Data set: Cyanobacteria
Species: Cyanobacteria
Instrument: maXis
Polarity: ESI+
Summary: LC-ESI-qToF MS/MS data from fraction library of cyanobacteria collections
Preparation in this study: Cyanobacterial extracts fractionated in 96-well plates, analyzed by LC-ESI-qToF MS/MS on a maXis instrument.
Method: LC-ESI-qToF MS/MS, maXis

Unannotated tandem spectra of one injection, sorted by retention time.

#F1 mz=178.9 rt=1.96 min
99.0 8
100.1 7
101.0 100
103.0 10
121.1 7
126.5 7
130.0 8
147.5 7
163.0 16
179.0 7

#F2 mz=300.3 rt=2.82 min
136.2 4
140.1 11
163.0 4
190.1 4
252.1 4
257.2 4
263.7 5
264.3 3
298.3 5
300.3 100

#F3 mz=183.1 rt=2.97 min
98.0 10
115.0 11
127.0 11
134.6 9
142.0 18
156.1 69
157.1 13
158.0 10
163.0 10
183.1 100

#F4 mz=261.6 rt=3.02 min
52.4 5
119.9 5
163.1 5
180.0 5
182.0 5
183.1 100
184.1 17
220.1 5
229.0 5
230.6 5

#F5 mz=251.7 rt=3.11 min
159.1 22
164.9 8
167.1 8
195.7 54
196.2 8
209.1 11
234.6 9
234.9 9
235.6 8
251.7 100

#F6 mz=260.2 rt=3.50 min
119.4 8
197.0 8
198.0 8
202.0 9
229.5 9
232.2 10
242.0 8
253.0 8
258.3 22
260.2 100

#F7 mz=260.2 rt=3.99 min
114.9 9
133.1 10
146.1 13
180.0 11
184.9 8
191.0 8
191.1 8
219.1 9
258.3 21
260.2 100

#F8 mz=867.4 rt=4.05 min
240.9 3
311.9 3
453.2 100
454.2 22
455.2 11
456.2 7
564.7 3
625.7 3
652.9 3
772.7 3

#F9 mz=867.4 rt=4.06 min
219.2 4
227.0 3
249.2 3
453.2 100
454.2 37
454.3 4
455.2 14
456.2 7
511.5 3
773.2 3

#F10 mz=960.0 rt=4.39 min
437.2 46
438.2 19
750.2 11
818.6 11
844.1 10
886.8 13
893.2 13
903.8 11
914.7 11
960.0 100

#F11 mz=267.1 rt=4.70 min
187.0 10
225.1 19
234.1 12
235.1 28
236.1 10
245.1 10
252.1 40
252.9 10
253.1 18
267.1 100

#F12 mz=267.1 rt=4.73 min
169.0 7
179.1 9
224.1 8
235.1 7
235.1 6
236.1 11
251.1 6
252.1 72
253.1 9
267.1 100

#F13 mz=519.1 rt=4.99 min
227.0 6
236.1 5
363.2 6
437.2 6
446.8 5
476.1 6
499.2 6
516.5 6
519.1 100
519.3 7

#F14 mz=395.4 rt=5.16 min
121.7 3
140.1 3
140.1 18
163.0 3
243.1 3
296.3 3
357.1 3
358.2 4
393.2 3
395.4 100

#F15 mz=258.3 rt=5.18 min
94.9 1
111.1 1
133.0 1
134.1 2
189.2 1
205.2 1
235.1 1
256.3 5
256.3 17
258.3 100

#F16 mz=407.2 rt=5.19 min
135.1 6
139.1 6
190.1 6
278.9 6
307.2 7
346.1 8
351.2 11
369.2 7
390.3 6
407.2 100

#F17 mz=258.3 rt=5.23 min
113.1 1
133.1 1
149.2 1
199.4 1
227.6 1
241.2 1
256.3 2
256.3 35
258.3 100
258.6 1

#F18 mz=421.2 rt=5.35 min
106.9 7
221.1 7
239.1 7
321.1 14
383.4 7
419.2 100
419.3 7
421.0 8
421.2 86
421.4 10

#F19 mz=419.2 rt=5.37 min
221.1 4
251.2 6
259.1 5
286.1 5
321.1 6
380.0 6
417.3 10
419.2 100
419.2 9
419.4 5

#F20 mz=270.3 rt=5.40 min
123.1 5
127.2 4
201.1 4
233.2 4
253.2 4
263.2 4
268.3 20
270.3 6
270.3 100
270.4 4

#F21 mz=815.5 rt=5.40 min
227.0 5
274.9 4
365.3 3
419.2 9
420.2 5
551.3 4
812.5 4
812.6 6
815.5 100
815.6 6

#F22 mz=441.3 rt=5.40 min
121.1 8
140.1 8
231.1 8
260.1 8
277.2 9
311.3 11
313.2 10
371.2 26
441.3 100
441.6 8

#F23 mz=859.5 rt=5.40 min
127.1 7
199.1 8
251.0 7
440.1 6
447.9 7
466.5 7
589.2 7
729.1 7
768.8 7
859.5 100

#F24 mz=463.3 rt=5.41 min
163.0 11
199.1 14
224.9 14
317.2 12
321.2 13
390.7 11
441.8 12
460.8 11
461.3 24
463.3 100

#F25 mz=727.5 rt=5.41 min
210.1 2
266.0 1
405.2 2
419.2 7
507.1 1
641.4 2
723.9 2
725.3 2
725.5 2
727.5 100

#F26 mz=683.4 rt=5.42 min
275.2 1
315.2 1
333.2 1
419.2 1
549.2 1
597.3 1
681.8 1
683.3 1
683.4 1
683.4 100

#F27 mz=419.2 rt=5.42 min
203.0 4
222.9 5
227.1 4
246.1 4
285.1 9
365.0 4
416.3 4
417.3 4
419.2 100
419.3 23

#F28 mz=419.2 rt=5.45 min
149.0 3
171.1 3
285.1 3
334.2 3
404.6 5
416.3 3
417.3 4
417.3 3
419.2 64
419.3 100

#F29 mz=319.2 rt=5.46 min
200.9 12
250.2 11
279.3 8
316.3 8
317.2 7
317.2 13
319.2 100
319.2 13
319.3 5

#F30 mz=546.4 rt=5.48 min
121.1 46
171.1 39
177.1 60
270.3 94
403.2 59
465.2 42
465.9 45
529.4 100
530.4 58
546.4 92

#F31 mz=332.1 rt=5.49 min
183.1 7
226.0 11
238.0 13
239.1 10
255.0 7
256.1 8
304.1 6
314.1 15
315.1 9
332.1 100

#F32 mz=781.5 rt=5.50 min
160.0 8
208.0 6
371.2 11
393.2 6
419.2 7
530.2 6
643.1 6
720.8 6
779.5 8
781.5 100

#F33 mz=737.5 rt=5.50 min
144.1 4
158.5 5
200.1 4
236.2 7
315.1 5
446.9 4
474.4 6
500.4 8
522.6 5
737.5 100

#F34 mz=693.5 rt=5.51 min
179.1 4
226.7 3
226.9 4
354.1 4
419.2 4
420.2 5
420.9 5
466.5 3
514.5 4
693.5 100

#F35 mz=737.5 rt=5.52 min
184.1 7
236.1 27
238.2 9
339.3 8
345.3 8
408.4 8
457.4 10
474.4 20
500.4 32
737.5 100

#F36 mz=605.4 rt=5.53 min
159.0 4
264.0 3
284.3 4
349.2 4
350.2 5
437.2 4
539.8 3
603.5 4
603.6 4
605.4 100

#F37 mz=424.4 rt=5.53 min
140.1 50
218.2 20
349.2 28
386.2 21
421.3 28
422.3 35
424.3 32
424.4 28
424.4 100
424.8 38

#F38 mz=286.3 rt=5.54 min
118.7 1
120.7 2
123.0 1
137.7 1
245.2 1
268.3 1
270.3 1
284.3 56
286.2 1
286.3 100

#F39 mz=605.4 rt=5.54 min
157.6 2
226.9 2
279.2 3
319.2 3
349.2 9
479.3 3
497.9 2
561.4 3
603.4 6
605.4 100

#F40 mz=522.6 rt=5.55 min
84.0 3
270.3 3
492.4 2
519.3 4
519.4 3
519.4 3
519.8 3
522.3 16
522.6 100
522.7 2

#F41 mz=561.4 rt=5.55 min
83.6 3
235.1 3
287.1 3
348.3 3
349.2 4
545.5 3
559.4 4
561.4 100
561.5 5
561.7 3

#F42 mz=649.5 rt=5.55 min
159.0 4
226.9 6
339.2 5
349.2 10
362.9 6
377.2 4
647.4 8
649.4 100
649.5 5
649.8 5

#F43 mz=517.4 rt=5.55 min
221.2 3
226.9 3
403.8 4
447.0 3
447.0 3
469.8 3
508.3 3
515.4 3
517.3 3
517.4 100

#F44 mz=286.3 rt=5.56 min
229.1 1
268.3 2
284.3 2
284.3 65
286.3 100

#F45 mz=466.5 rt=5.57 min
121.1 2
141.2 2
242.3 4
337.8 3
377.2 2
451.1 2
463.3 11
464.2 2
464.3 14
466.5 100

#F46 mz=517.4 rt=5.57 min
163.1 2
193.1 3
227.0 3
296.9 3
371.7 3
381.3 3
454.9 3
474.1 3
517.4 100
517.5 3

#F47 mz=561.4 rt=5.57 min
160.1 2
166.1 3
235.1 4
236.1 3
237.1 2
314.2 2
429.3 3
493.1 3
559.4 3
561.4 100

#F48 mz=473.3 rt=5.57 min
170.4 3
172.1 3
186.1 3
306.2 3
392.1 3
471.1 3
471.4 3
473.1 4
473.2 3
473.3 100

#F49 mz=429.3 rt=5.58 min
94.8 3
227.0 15
285.3 3
293.1 5
349.2 3
356.3 3
365.3 3
426.9 3
429.3 8
429.3 100

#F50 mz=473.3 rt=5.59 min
133.0 4
232.1 4
337.2 6
363.2 4
439.3 5
445.3 4
454.3 4
458.4 4
473.3 6
473.3 100

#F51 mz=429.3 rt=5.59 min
169.5 4
198.1 4
227.0 16
284.3 4
284.6 4
311.3 6
324.3 4
349.2 5
429.2 4
429.3 100

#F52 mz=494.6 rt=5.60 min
214.1 7
227.0 7
242.9 7
288.9 8
362.9 15
415.3 8
469.8 8
476.5 7
492.6 11
494.6 100

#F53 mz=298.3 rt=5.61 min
142.2 7
161.0 6
173.1 7
192.7 6
226.3 6
258.3 9
271.2 6
296.3 11
298.2 22
298.3 100

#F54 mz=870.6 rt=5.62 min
226.9 17
262.1 10
362.2 21
489.3 13
490.3 11
616.4 100
617.4 35
618.4 10
635.4 16
870.6 55

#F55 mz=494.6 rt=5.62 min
133.1 7
214.1 6
227.0 11
284.8 6
301.3 5
310.2 6
394.1 5
396.1 5
492.6 5
494.6 100

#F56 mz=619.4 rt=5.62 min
227.0 8
262.1 7
349.2 6
350.2 6
363.2 5
441.9 7
616.4 11
617.4 8
619.0 6
619.4 100

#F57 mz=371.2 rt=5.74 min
120.3 8
219.1 9
258.3 11
305.2 7
353.2 7
354.4 8
369.3 9
369.4 13
371.2 100
371.3 20

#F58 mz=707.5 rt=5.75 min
159.0 8
227.0 16
341.3 8
349.2 8
371.2 18
466.5 9
467.5 8
474.4 18
707.4 10
707.5 100

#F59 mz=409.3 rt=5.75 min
135.1 10
151.1 10
251.8 11
333.3 9
341.2 10
370.7 11
371.2 19
375.2 9
406.2 9
409.3 100

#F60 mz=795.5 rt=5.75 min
195.0 10
313.3 10
313.3 10
331.3 10
466.5 20
466.6 14
498.9 12
726.1 10
792.5 10
795.5 100
